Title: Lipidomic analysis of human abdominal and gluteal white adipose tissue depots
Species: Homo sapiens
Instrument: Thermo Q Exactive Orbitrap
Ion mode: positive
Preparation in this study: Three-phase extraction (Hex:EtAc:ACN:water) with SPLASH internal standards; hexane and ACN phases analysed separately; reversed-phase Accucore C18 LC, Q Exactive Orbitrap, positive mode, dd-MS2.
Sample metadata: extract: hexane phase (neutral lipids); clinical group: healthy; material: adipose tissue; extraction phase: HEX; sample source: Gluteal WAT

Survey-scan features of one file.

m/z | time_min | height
270.8622 | 1.30 | 4.1e4
323.2225 | 1.35 | 3.6e5
356.2441 | 1.35 | 3.4e5
299.1762 | 1.35 | 1.0e5
391.2101 | 1.35 | 8.0e4
348.2388 | 1.39 | 1.3e6
309.2068 | 1.39 | 5.1e5
354.2642 | 1.39 | 5.9e4
361.1999 | 1.44 | 8.0e4
624.4425 | 1.44 | 6.6e4
267.9183 | 1.44 | 6.5e4
286.9494 | 1.44 | 6.1e4
356.2899 | 1.44 | 5.9e4
872.7727 | 1.44 | 5.4e4
598.5067 | 1.44 | 4.8e4
725.6143 | 1.44 | 4.8e4
294.8680 | 1.44 | 4.4e4
297.8983 | 1.44 | 4.4e4
916.7982 | 1.44 | 4.3e4
754.6204 | 1.44 | 4.3e4
319.2255 | 1.44 | 4.1e4
352.8376 | 1.44 | 4.0e4
337.2379 | 1.48 | 4.0e5
281.1755 | 1.48 | 3.5e5
417.3022 | 1.48 | 2.6e5
384.2754 | 1.48 | 1.1e5
281.2118 | 1.48 | 7.5e4
319.8803 | 1.48 | 7.5e4
371.2804 | 1.48 | 6.7e4
838.7505 | 1.48 | 6.6e4
287.2420 | 1.48 | 5.1e4
353.8426 | 1.48 | 5.1e4
527.8698 | 1.48 | 5.1e4
894.8084 | 1.48 | 5.1e4
476.8397 | 1.48 | 5.0e4
836.7705 | 1.48 | 4.8e4
372.3116 | 1.48 | 4.7e4
880.8285 | 1.48 | 4.3e4
284.2228 | 1.48 | 4.3e4
337.2017 | 1.52 | 3.7e5
339.2175 | 1.52 | 3.3e5
354.2282 | 1.52 | 1.1e5
340.8645 | 1.52 | 9.7e4
284.9085 | 1.52 | 6.2e4
484.3456 | 1.52 | 5.6e4
345.2645 | 1.52 | 5.3e4
336.8525 | 1.52 | 4.9e4
425.8424 | 1.52 | 4.7e4
254.1395 | 1.52 | 3.8e4
552.3942 | 1.52 | 3.1e4
293.1757 | 1.57 | 1.1e6
312.2542 | 1.57 | 6.7e5
338.2333 | 1.57 | 3.7e5
289.1785 | 1.57 | 1.9e5
280.8910 | 1.57 | 7.3e4
358.2959 | 1.57 | 5.8e4
275.2012 | 1.57 | 4.5e4
404.8399 | 1.57 | 4.0e4
402.2863 | 1.57 | 3.7e4
351.1002 | 1.61 | 9.3e5
329.2331 | 1.61 | 1.3e5
267.2326 | 1.61 | 6.8e4
474.3441 | 1.61 | 4.9e4
323.9325 | 1.61 | 4.1e4
252.2045 | 1.61 | 3.8e4
369.8281 | 1.61 | 3.7e4
302.3062 | 1.66 | 2.2e5
362.8666 | 1.66 | 1.4e5
372.2753 | 1.66 | 5.3e4
269.2483 | 1.71 | 2.8e5
311.8693 | 1.71 | 8.1e4
295.8843 | 1.71 | 6.5e4
408.8520 | 1.71 | 5.5e4
328.2574 | 1.71 | 3.5e4
294.8792 | 1.75 | 1.2e5
367.2487 | 1.75 | 4.8e4
646.4556 | 1.75 | 4.4e4
267.1727 | 1.79 | 1.0e6
253.1442 | 1.79 | 1.2e5
337.2745 | 1.79 | 5.6e4
611.5466 | 1.79 | 3.1e4
324.2177 | 1.84 | 1.5e6
317.1158 | 1.84 | 7.5e5
389.1129 | 1.84 | 6.3e4
435.8714 | 1.84 | 4.9e4
411.0949 | 1.84 | 4.4e4
373.2761 | 1.84 | 3.8e4
444.3101 | 1.89 | 4.0e5
421.2338 | 1.89 | 3.8e5
350.8933 | 1.89 | 1.4e5
273.1856 | 1.89 | 1.1e5
404.3383 | 1.89 | 5.1e4
297.0833 | 1.89 | 3.9e4
906.7772 | 1.89 | 3.8e4
336.1962 | 1.93 | 1.0e5
532.3861 | 1.93 | 6.6e4
385.8131 | 1.93 | 6.2e4
257.1753 | 1.93 | 5.4e4
652.4134 | 1.93 | 5.1e4
920.8273 | 1.93 | 3.3e4
